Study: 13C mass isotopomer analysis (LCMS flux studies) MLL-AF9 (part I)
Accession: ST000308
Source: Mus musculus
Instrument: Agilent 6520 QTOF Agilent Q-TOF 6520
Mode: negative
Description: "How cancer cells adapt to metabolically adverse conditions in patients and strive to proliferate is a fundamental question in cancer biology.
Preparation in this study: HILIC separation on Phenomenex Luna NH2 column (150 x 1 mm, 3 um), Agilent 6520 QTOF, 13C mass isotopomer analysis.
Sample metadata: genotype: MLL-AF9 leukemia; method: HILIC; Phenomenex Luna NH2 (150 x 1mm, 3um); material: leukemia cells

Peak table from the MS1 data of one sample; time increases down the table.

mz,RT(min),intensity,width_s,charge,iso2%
820.633,7.39,2.7e3,8,-,-
646.046,7.39,2.2e3,19,-,-
778.136,7.39,1.7e3,25,-,-
250.022,7.41,1.9e3,12,-,-
543.013,7.41,1.9e3,29,-,-
522.106,7.41,1.7e3,40,-,-
288.975,7.41,1.5e3,14,-,-
396.016,7.41,1.4e3,21,-,-
761.553,7.41,1.3e3,25,-,-
560.477,7.42,2.5e3,42,-,-
827.590,7.44,2.0e3,90,-,-
751.568,7.44,1.7e3,65,-,-
176.047,7.44,1.2e3,8,-,-
747.554,7.46,2.7e3,19,-,-
749.555,7.46,2.7e3,31,-,-
562.481,7.46,1.3e3,47,-,-
390.830,7.49,1.2e3,6,-,-
891.587,7.51,3.0e3,26,1,-
841.568,7.54,4.2e3,31,-,-
846.636,7.54,3.2e3,30,-,-
183.962,7.54,2.9e3,49,-,-
815.555,7.54,2.1e3,32,-,-
536.503,7.54,1.9e3,89,-,-
764.535,7.54,1.4e3,20,-,-
701.516,7.56,1.7e3,19,-,-
130.049,7.56,1.4e3,12,-,-
230.984,7.57,1.3e3,31,-,-
730.475,7.57,1.2e3,8,-,-
327.033,7.59,2.1e3,6,-,-
596.524,7.61,5.7e3,102,-,-
465.160,7.62,3.0e3,22,-,-
847.547,7.62,2.3e3,30,-,-
821.634,7.62,2.0e3,7,-,-
579.078,7.62,1.9e3,48,-,-
293.074,7.62,1.8e3,31,-,-
845.568,7.64,3.3e3,108,-,-
822.570,7.64,2.1e3,8,-,-
811.524,7.66,3.9e3,52,-,-
912.568,7.66,3.5e3,57,1,16
868.590,7.66,1.3e3,34,-,-
838.542,7.67,6.1e3,55,-,-
769.532,7.67,1.7e3,37,-,-
943.509,7.67,1.2e3,20,-,-
597.527,7.69,2.4e3,97,1,-
763.518,7.71,2.4e3,64,-,-
850.499,7.71,1.4e3,13,1,-
677.539,7.72,1.9e3,42,-,-
670.606,7.72,1.4e3,47,-,-
515.278,7.72,1.4e3,71,-,-
215.036,7.74,1.2e3,9,-,-
873.451,7.76,2.5e3,33,1,-
660.556,7.76,2.2e3,22,-,-
821.640,7.76,1.7e3,13,-,-
840.549,7.76,1.6e3,43,-,-
189.043,7.76,1.3e3,6,-,-
720.493,7.77,2.1e3,69,-,-
649.472,7.77,2.1e3,51,-,-
791.554,7.77,1.2e3,30,-,-
864.559,7.79,4.5e3,51,1,-
289.059,7.79,1.3e3,14,-,-
832.520,7.81,2.5e3,39,-,-
208.934,7.81,1.6e3,12,-,-
789.537,7.81,1.5e3,39,-,-
699.496,7.81,1.5e3,51,1,-
669.612,7.81,1.4e3,185,-,-
232.925,7.81,1.4e3,6,-,-
756.520,7.82,2.3e3,22,-,-
610.486,7.82,1.7e3,58,1,-
227.105,7.82,1.4e3,11,-,-
852.564,7.82,1.4e3,8,-,-
187.107,7.84,3.5e3,45,-,-
677.462,7.84,3.4e3,34,-,-
830.575,7.84,2.4e3,6,-,-
839.546,7.86,3.1e3,52,-,-
812.529,7.86,2.3e3,54,1,-
132.012,7.87,2.2e3,39,-,-
345.089,7.87,1.8e3,32,-,-
679.456,7.89,1.9e3,8,1,-
642.591,7.89,1.2e3,54,-,-
726.521,7.91,4.8e3,51,1,-
762.512,7.91,4.3e3,103,-,-
849.643,7.91,1.5e3,40,-,-
274.052,7.91,1.4e3,21,-,-
852.489,7.91,1.3e3,17,-,-
661.539,7.92,2.8e3,54,-,-
703.524,7.92,1.7e3,36,-,-
702.539,7.94,2.2e3,68,-,-
620.447,7.94,1.8e3,44,-,-
215.032,7.94,1.5e3,30,-,-
788.527,7.96,3.2e3,68,1,-
198.954,7.96,1.5e3,24,-,-
719.468,7.96,1.3e3,34,-,-
844.578,7.97,3.7e3,53,-,-
258.920,7.97,2.8e3,35,-,-
208.933,7.97,2.2e3,16,-,-
251.101,7.97,2.0e3,20,-,-
368.245,7.97,1.7e3,41,-,-
326.035,7.97,1.4e3,85,-,-
271.979,7.97,1.3e3,10,-,-
820.633,7.99,3.3e3,36,1,49
